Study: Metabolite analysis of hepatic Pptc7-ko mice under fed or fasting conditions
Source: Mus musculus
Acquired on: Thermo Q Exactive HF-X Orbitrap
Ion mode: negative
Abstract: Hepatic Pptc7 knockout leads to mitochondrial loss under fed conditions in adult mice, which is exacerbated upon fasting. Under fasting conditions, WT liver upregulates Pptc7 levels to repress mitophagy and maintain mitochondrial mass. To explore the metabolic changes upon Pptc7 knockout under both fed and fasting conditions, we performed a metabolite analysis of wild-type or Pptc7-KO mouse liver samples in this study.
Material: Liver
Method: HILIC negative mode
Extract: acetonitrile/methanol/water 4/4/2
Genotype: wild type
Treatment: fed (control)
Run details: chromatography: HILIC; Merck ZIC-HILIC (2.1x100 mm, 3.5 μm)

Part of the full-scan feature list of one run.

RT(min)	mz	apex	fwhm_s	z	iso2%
10.92	662.604	2.2e6	4	-	-
10.92	85.028	2.2e6	5	-	-
10.92	744.105	5.3e5	4	-	-
10.92	114.935	4.8e5	4	-	-
10.93	380.102	1.4e6	4	1	-
10.93	187.072	1.0e6	3	-	-
10.93	562.036	9.3e5	5	-	-
10.93	78.958	6.0e5	3	-	-
10.93	135.013	5.5e5	4	-	-
10.93	684.084	5.4e5	4	-	-
10.94	192.981	6.4e5	4	-	-
10.94	96.969	5.2e5	8	-	-
10.95	132.914	3.4e6	8	1	-
10.95	350.091	2.6e6	4	-	-
10.95	209.030	1.8e6	8	-	-
10.95	349.044	1.7e6	4	1	-
10.95	653.140	1.0e6	4	1	-
10.95	357.083	6.5e5	4	-	-
10.95	146.064	4.9e5	4	-	-
10.95	434.071	4.7e5	3	-	-
10.96	554.136	3.8e6	4	1	6
10.96	258.038	3.4e6	5	1	-
10.96	445.981	2.4e6	4	1	-
10.96	267.054	2.1e6	3	-	-
10.96	135.029	2.0e6	11	-	-
10.96	346.481	1.1e6	4	-	-
10.96	480.077	9.2e5	4	-	-
10.96	91.029	8.7e5	5	-	-
10.96	171.006	6.1e5	5	-	-
10.97	428.059	4.3e6	4	1	-
10.97	665.069	3.8e6	4	1	9
10.97	345.639	3.0e6	4	-	-
10.97	341.091	1.8e6	4	1	-
10.97	134.046	1.7e6	18	-	-
10.97	715.101	1.1e6	3	1	-
10.97	343.021	1.1e6	4	-	-
10.97	78.958	1.0e6	4	-	-
10.97	753.086	9.0e5	4	1	-
10.97	368.038	8.2e5	4	-	-
10.97	450.029	5.9e5	3	-	-
10.97	523.958	5.1e5	4	-	-
10.97	687.050	4.8e5	5	-	-
10.98	346.467	1.8e6	4	1	-
10.98	758.128	9.8e5	3	1	-
10.98	337.060	4.8e5	10	-	-
10.99	175.035	4.4e6	4	1	-
10.99	120.970	4.1e6	3	-	-
10.99	621.038	1.7e6	3	1	-
10.99	310.015	1.3e6	3	2	-
10.99	243.146	5.5e5	3	-	-
10.99	703.204	4.8e5	2	-	-
11.00	502.010	4.3e6	6	1	11
11.00	287.136	3.4e6	4	1	-
11.00	133.111	2.8e6	7	-	-
11.00	333.087	1.2e6	4	-	-
11.00	520.021	1.2e6	5	1	-
11.00	215.114	1.1e6	4	-	-
11.00	336.075	9.6e5	4	-	-
11.00	419.014	7.3e5	3	-	-
11.00	678.189	7.0e5	3	-	-
11.00	393.072	6.7e5	5	-	-
11.00	597.999	6.2e5	4	-	-
11.00	217.071	6.0e5	3	-	-
11.00	173.056	1.5e6	7	-	-
11.00	373.079	8.8e5	4	-	-
11.00	321.130	8.1e5	5	-	-
11.00	112.985	6.6e5	64	-	-
11.00	579.987	5.3e5	6	-	-
11.01	208.934	3.4e6	3	-	-
11.01	313.931	1.6e6	2	-	-
11.01	210.931	1.4e6	3	-	-
11.01	313.115	1.3e6	4	1	-
11.01	237.950	7.0e5	3	-	-
11.01	236.953	6.2e5	3	-	-
11.02	370.868	2.4e6	4	1	19
11.02	133.042	1.3e6	9	-	-
11.02	353.108	8.9e5	2	-	-
11.02	365.051	6.6e5	14	-	-
11.02	396.865	5.7e5	4	-	-
11.02	430.835	5.2e5	3	-	-
11.03	272.883	3.5e6	10	-	-
11.03	449.065	2.1e6	3	-	-
11.03	264.109	9.5e5	4	-	-
11.03	322.060	8.9e5	4	-	-
11.03	273.883	8.0e5	7	-	-
11.03	429.093	4.7e5	3	-	-
11.04	134.894	1.9e6	9	-	-
11.04	192.911	1.5e6	6	-	-
11.04	116.982	6.1e5	6	-	-
11.04	385.117	5.8e5	4	-	-
11.04	99.008	4.8e5	5	-	-
11.05	336.898	2.5e6	17	1	18
11.05	423.065	2.0e6	5	2	-
11.05	196.903	1.5e6	5	-	-
11.05	235.991	1.3e6	5	-	-
11.05	293.891	1.0e6	7	-	-
11.05	312.899	9.0e5	9	-	-
11.05	297.082	8.5e5	4	-	-
11.05	278.034	7.9e5	4	-	-
11.05	294.888	7.0e5	10	-	-
